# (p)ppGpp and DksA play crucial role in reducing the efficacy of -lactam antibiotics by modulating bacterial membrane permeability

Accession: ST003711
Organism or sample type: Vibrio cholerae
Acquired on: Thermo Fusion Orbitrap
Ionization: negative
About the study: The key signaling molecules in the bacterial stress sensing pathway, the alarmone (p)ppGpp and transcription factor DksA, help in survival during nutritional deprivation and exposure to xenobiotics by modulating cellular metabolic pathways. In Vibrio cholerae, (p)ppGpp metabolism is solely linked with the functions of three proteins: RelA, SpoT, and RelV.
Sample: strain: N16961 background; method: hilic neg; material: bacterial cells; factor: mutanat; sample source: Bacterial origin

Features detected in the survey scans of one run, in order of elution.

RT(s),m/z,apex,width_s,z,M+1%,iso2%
800,326.1108,5.0e3,193,-,-,-
802,312.9269,5.6e3,191,-,-,-
802,604.7831,4.8e3,14,-,-,-
805,98.9667,5.0e4,16,-,-,-
805,294.9032,4.8e4,726,-,-,-
805,338.7755,4.8e3,272,-,-,-
807,115.0399,3.8e4,19,-,-,-
809,420.7213,5.3e3,30,-,-,-
809,486.8900,4.9e3,54,-,-,-
809,125.8999,4.6e3,41,-,-,-
810,111.0086,5.2e3,33,-,-,-
810,522.7796,4.7e3,30,-,-,-
814,215.0099,8.0e3,51,-,-,-
816,127.0011,3.7e4,25,-,-,-
818,410.8261,4.7e3,30,-,-,-
818,164.0352,4.6e3,23,-,-,-
818,279.2331,4.5e3,121,-,-,-
819,110.8988,4.1e4,51,-,-,-
819,128.9594,6.3e3,214,-,-,-
823,234.9759,1.2e4,701,-,-,-
823,402.7556,4.5e3,44,-,-,-
825,115.0399,3.6e4,23,-,-,-
826,306.8534,4.5e3,97,-,-,-
828,408.7711,6.4e3,16,-,-,-
830,139.0511,5.2e3,186,-,-,-
830,473.2183,5.0e3,35,-,-,-
832,556.8865,4.8e3,44,-,-,-
832,522.7795,4.6e3,82,-,-,-
833,686.8118,4.9e3,84,-,-,-
833,534.8482,4.8e3,62,-,-,-
835,101.0242,4.2e4,7,-,-,-
837,664.7648,5.5e3,107,-,-,-
837,299.0067,5.0e3,42,-,-,-
839,98.9667,5.2e4,17,-,-,-
839,640.7204,5.4e3,53,-,-,-
839,510.9344,5.2e3,117,-,-,-
840,135.8946,5.0e3,35,-,-,-
840,280.9274,4.7e3,81,-,-,-
846,115.0399,4.0e4,9,-,-,-
846,420.2507,5.5e3,38,-,-,-
846,376.9637,5.3e3,84,-,-,-
846,173.0819,4.7e3,49,-,-,-
847,129.0556,3.7e4,44,-,-,-
849,136.9414,5.3e3,201,-,-,-
853,161.9445,4.6e3,25,-,-,-
853,622.7492,4.6e3,51,-,-,-
854,98.9667,5.0e4,16,-,-,-
856,127.0011,3.7e4,40,-,-,-
858,202.0263,1.0e4,524,-,-,-
858,506.7479,5.3e3,132,-,-,-
858,141.0920,5.1e3,261,-,-,-
859,406.9495,4.9e3,75,-,-,-
861,624.7465,5.9e3,79,-,-,-
861,330.8981,5.3e3,351,-,-,-
863,348.7863,4.9e3,203,-,-,-
865,566.7877,7.4e3,137,-,-,-
865,270.2158,5.4e3,111,-,-,-
865,140.0351,5.3e3,107,-,-,-
865,494.9579,4.5e3,119,-,-,-
865,532.8422,4.4e3,25,-,-,-
867,87.0086,1.6e4,488,-,-,-
867,162.9398,4.9e3,91,-,-,-
867,141.0304,4.9e3,75,-,-,-
868,250.9817,4.6e3,81,-,-,-
868,486.8898,4.4e3,12,-,-,-
870,534.8481,4.9e3,89,-,-,-
872,161.0454,1.0e4,228,-,-,-
872,648.7911,5.8e3,30,-,-,-
872,191.0197,4.6e3,107,-,-,-
874,98.9667,4.9e4,21,-,-,-
875,378.9045,6.0e3,95,-,-,-
877,336.7783,4.7e3,138,-,-,-
879,127.0011,3.5e4,18,-,-,-
879,113.0242,8.8e3,333,-,-,-
879,588.8346,8.2e3,239,-,-,-
879,183.1026,5.4e3,249,-,-,-
882,155.0712,6.0e3,263,-,-,-
884,151.0610,9.3e3,474,-,-,-
888,159.9922,5.8e3,248,-,-,-
888,282.2522,5.7e3,109,-,-,-
888,135.0310,4.8e3,91,-,-,-
889,129.0555,3.5e4,11,-,-,-
891,420.2508,4.9e3,68,-,-,-
893,115.0399,3.8e4,47,-,-,-
893,590.8141,5.1e3,9,-,-,-
895,386.8649,1.0e4,194,-,-,-
895,136.0402,7.1e3,503,-,-,-
896,223.0200,6.2e3,72,-,-,-
898,372.8312,4.9e3,221,-,-,-
901,290.9359,4.6e3,56,-,-,-
903,232.8374,5.6e3,217,-,-,-
903,248.8688,4.7e3,18,-,-,-
907,115.0399,3.8e4,14,-,-,-
907,202.0289,6.9e3,82,-,-,-
907,212.8741,4.5e3,72,-,-,-
908,143.0712,3.5e4,89,1,14,-
912,98.9667,5.2e4,18,-,-,-
912,299.0066,5.8e3,28,-,-,-
912,492.8555,5.1e3,139,-,-,-
912,130.9571,4.5e3,163,-,-,-
